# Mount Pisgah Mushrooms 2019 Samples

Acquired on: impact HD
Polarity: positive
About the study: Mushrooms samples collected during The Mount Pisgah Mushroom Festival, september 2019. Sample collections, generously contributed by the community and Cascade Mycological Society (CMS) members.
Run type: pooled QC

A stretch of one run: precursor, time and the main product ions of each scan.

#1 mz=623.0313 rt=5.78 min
623.032 100
540.003 78
477.984 32
558.017 22
475.989 17
393.963 16
455.979 14
415.965 11
331.944 10
541.006 10

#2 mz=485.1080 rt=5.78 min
485.108 100
483.351 3
90.948 3
359.047 3

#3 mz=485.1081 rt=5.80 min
485.108 100
225.043 3
227.025 3
301.044 3
223.043 3
226.028 2
225.027 2
483.247 2
224.047 2
149.110 1

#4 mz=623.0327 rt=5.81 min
623.031 100
540.005 75
477.985 33
558.014 25
393.963 18
455.984 15
475.989 14
415.964 14
413.969 11
331.941 11

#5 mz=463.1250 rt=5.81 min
299.048 100
225.025 76
223.047 62
281.039 36
207.014 28
300.053 23
285.000 15
282.037 14
301.049 12
226.029 12

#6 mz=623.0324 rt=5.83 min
623.031 100
540.005 83
477.985 32
558.014 26
393.962 18
475.990 16
455.984 16
413.971 14
415.967 14
541.009 11

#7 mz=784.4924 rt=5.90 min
184.053 100
784.486 24
597.485 10
207.980 9
603.536 8
601.521 7
598.486 5
599.510 4
782.575 4
185.053 4

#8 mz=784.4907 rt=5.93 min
184.053 100
784.485 16
597.483 12
603.536 9
599.500 8
601.514 6
782.574 6
185.052 5
604.546 5
600.507 5

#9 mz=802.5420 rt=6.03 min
802.542 100
619.469 99
146.958 81
743.464 60
620.475 43
744.468 37
597.492 30
184.054 15
598.492 12
621.480 11

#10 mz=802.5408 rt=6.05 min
619.470 100
802.541 97
146.957 87
743.464 73
620.475 45
744.469 38
597.488 32
184.052 13
598.491 12
86.065 10

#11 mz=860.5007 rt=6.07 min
802.540 100
184.052 91
743.465 44
803.542 43
146.958 32
619.472 32
804.547 20
283.008 18
744.462 17
620.473 16

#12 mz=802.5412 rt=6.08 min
619.471 100
146.958 100
802.539 95
743.466 72
620.474 43
744.468 34
597.488 33
598.490 12
745.474 10
621.479 8
